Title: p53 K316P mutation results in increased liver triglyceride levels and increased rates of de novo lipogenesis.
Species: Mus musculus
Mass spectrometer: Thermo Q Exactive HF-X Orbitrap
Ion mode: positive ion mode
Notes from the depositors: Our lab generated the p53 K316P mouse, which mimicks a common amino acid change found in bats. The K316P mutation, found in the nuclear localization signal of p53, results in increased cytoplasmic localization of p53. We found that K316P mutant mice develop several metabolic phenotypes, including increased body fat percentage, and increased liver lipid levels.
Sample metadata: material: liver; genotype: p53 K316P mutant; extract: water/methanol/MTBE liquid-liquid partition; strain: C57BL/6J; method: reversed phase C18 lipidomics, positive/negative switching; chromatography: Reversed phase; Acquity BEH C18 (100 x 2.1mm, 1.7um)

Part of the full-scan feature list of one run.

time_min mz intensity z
1.10 296.295 7.0e5 -
1.12 307.044 6.3e6 -
1.12 418.157 4.9e6 -
1.12 291.070 4.8e6 -
1.12 250.094 3.2e6 -
1.12 527.159 1.7e6 -
1.12 365.106 1.5e6 -
1.12 689.211 1.3e6 -
1.12 203.053 1.2e6 -
1.15 462.267 7.0e6 1
1.15 204.123 5.0e6 1
1.15 456.113 3.0e6 -
1.15 480.278 2.7e6 1
1.15 209.126 1.8e6 -
1.15 258.110 1.6e6 -
1.15 266.136 1.6e6 -
1.15 460.379 1.5e6 1
1.15 232.154 1.3e6 -
1.15 538.281 1.2e6 1
1.15 462.395 9.1e5 -
1.15 458.363 7.1e5 -
1.15 498.289 7.1e5 1
1.15 292.202 7.0e5 -
1.15 533.325 6.6e5 -
1.15 543.132 5.7e5 -
1.15 599.548 5.3e5 -
1.15 248.149 5.3e5 -
1.15 446.363 4.6e5 -
1.15 218.139 4.3e5 -
1.17 430.368 1.7e6 1
1.17 325.227 1.3e6 -
1.17 554.255 1.1e6 -
1.17 321.131 8.4e5 -
1.17 895.714 8.3e5 1
1.17 225.100 8.0e5 -
1.17 576.237 7.0e5 -
1.17 296.066 6.9e5 -
1.17 365.157 6.7e5 -
1.17 261.131 6.7e5 -
1.17 305.157 6.1e5 -
1.17 260.186 6.0e5 -
1.17 893.699 6.0e5 -
1.17 337.210 5.8e5 -
1.17 248.126 5.5e5 -
1.17 277.105 5.5e5 -
1.17 210.110 5.4e5 -
1.17 353.184 5.1e5 -
1.17 897.728 4.7e5 1
1.20 367.199 7.0e5 -
1.20 358.228 5.1e5 -
1.20 264.100 4.5e5 -
1.22 446.399 1.3e6 1
1.22 464.284 1.3e6 1
1.22 372.244 1.2e6 -
1.22 398.194 6.3e5 -
1.22 553.325 5.7e5 -
1.22 509.300 4.8e5 -
1.22 209.201 4.4e5 -
1.24 537.331 3.5e6 1
1.24 444.384 1.6e6 1
1.24 521.357 1.3e6 -
1.24 535.315 1.3e6 1
1.24 523.315 1.2e6 1
1.24 337.105 8.8e5 -
1.24 564.341 7.5e5 -
1.24 536.347 7.4e5 -
1.24 288.217 7.1e5 -
1.24 567.342 6.5e5 -
1.24 578.358 6.4e5 -
1.24 507.341 5.3e5 -
1.24 555.341 5.0e5 -
1.24 579.340 4.8e5 -
1.24 521.300 4.7e5 -
1.24 396.178 4.4e5 -
1.24 511.316 4.4e5 -
1.24 534.331 4.3e5 -
1.24 624.531 4.3e5 -
1.26 368.220 8.4e6 1
1.26 366.204 8.2e6 1
1.26 382.199 3.0e6 1
1.26 384.215 2.0e6 1
1.26 380.183 1.9e6 1
1.26 307.238 1.7e6 1
1.26 366.224 1.7e6 -
1.26 617.322 1.6e6 1
1.26 551.347 1.3e6 -
1.26 493.305 1.3e6 -
1.26 549.331 1.2e6 1
1.26 368.240 1.2e6 1
1.26 563.346 9.5e5 -
1.26 326.231 9.0e5 -
1.26 491.289 7.4e5 -
1.26 581.357 7.1e5 -
1.26 608.536 6.8e5 -
1.26 569.357 6.4e5 -
1.26 548.346 5.9e5 -
1.26 561.330 5.7e5 -
1.26 381.215 5.5e5 -
1.26 547.315 5.3e5 -
1.26 342.204 5.2e5 -
1.26 575.346 4.9e5 -
1.26 362.173 4.6e5 -
1.28 348.194 5.2e6 1
1.28 395.231 3.3e6 1
1.28 364.189 2.4e6 1
1.28 539.347 2.3e6 1
1.28 507.320 2.1e6 1
1.28 505.305 1.6e6 1
1.28 565.362 1.0e6 -
1.28 525.331 9.5e5 1
1.28 381.251 9.3e5 -
1.28 322.178 7.7e5 -
1.28 340.188 5.6e5 -
1.28 577.361 4.9e5 -
1.28 386.231 4.8e5 -
1.28 393.215 4.6e5 -
1.28 503.323 4.4e5 -
1.31 521.335 3.4e6 1
1.31 519.320 2.7e6 1
1.31 346.178 1.1e6 1
1.31 495.320 9.8e5 1
1.31 553.362 9.5e5 1
1.31 533.336 6.0e5 -
1.31 305.222 5.6e5 -
1.31 324.215 5.2e5 -
1.31 479.289 5.1e5 -
1.31 354.222 4.4e5 -
1.33 505.340 6.9e5 -
1.33 491.325 4.7e5 -
1.33 519.341 4.5e5 -
1.35 324.193 1.6e6 1
1.35 535.351 8.2e5 -
1.37 350.209 7.9e6 1
1.37 370.236 3.0e6 1
1.37 379.257 1.9e6 1
1.37 348.214 1.6e6 1
1.37 291.195 1.1e6 -
1.37 306.204 1.1e6 -
1.37 330.204 1.0e6 1
1.37 326.209 9.5e5 -
1.37 364.209 8.3e5 -
1.37 264.194 6.7e5 -
1.37 370.256 5.0e5 -
1.37 218.697 4.5e5 -
1.39 453.167 2.4e7 1
1.39 352.246 8.9e6 1
1.39 350.230 7.1e6 1
1.39 332.219 6.1e6 1
1.39 310.236 3.9e6 -
1.39 308.220 3.4e6 1
1.39 477.381 2.7e6 -
1.39 469.162 9.2e5 1
1.39 330.264 6.8e5 -
1.39 524.376 5.3e5 -
1.42 275.201 1.9e6 1
1.42 463.365 1.2e6 -
1.42 509.335 1.1e6 1
1.42 377.263 1.1e6 -
1.42 535.372 8.6e5 -
1.42 509.357 7.5e5 -
1.42 537.388 7.3e5 1
1.42 262.178 7.0e5 -
1.42 316.248 6.6e5 -
1.42 436.317 6.3e5 -
1.42 547.372 6.2e5 -
1.42 320.220 4.8e5 -
1.42 480.349 4.6e5 -
1.44 354.261 6.0e6 1
1.44 549.388 9.5e5 1
1.44 226.217 5.0e5 -
1.44 465.330 4.4e5 -
1.46 493.361 2.6e6 1
1.46 293.211 2.6e6 1
1.46 523.372 1.5e6 -
1.46 489.331 8.8e5 -
1.46 460.270 6.2e5 1
1.46 332.279 5.1e5 -
1.46 509.396 4.3e5 -
1.48 334.235 1.5e7 1
1.48 376.259 5.2e6 -
1.48 505.361 4.0e6 1
1.48 295.227 3.7e6 1
1.48 503.346 1.9e6 -
1.48 491.346 1.6e6 1
1.48 479.345 1.1e6 -
1.48 311.240 7.3e5 -
1.48 322.235 7.1e5 -
1.48 477.330 6.9e5 1
1.48 488.300 5.4e5 -
1.50 312.253 2.2e6 1
1.50 319.274 1.4e6 -
1.50 523.351 1.3e6 1
1.50 474.285 9.1e5 1
1.50 453.187 7.6e5 -
1.50 478.384 7.3e5 1
1.50 481.364 6.8e5 -
1.50 274.217 4.9e5 -
1.50 318.262 4.7e5 -
1.50 465.369 4.7e5 -
1.52 291.243 2.8e6 1
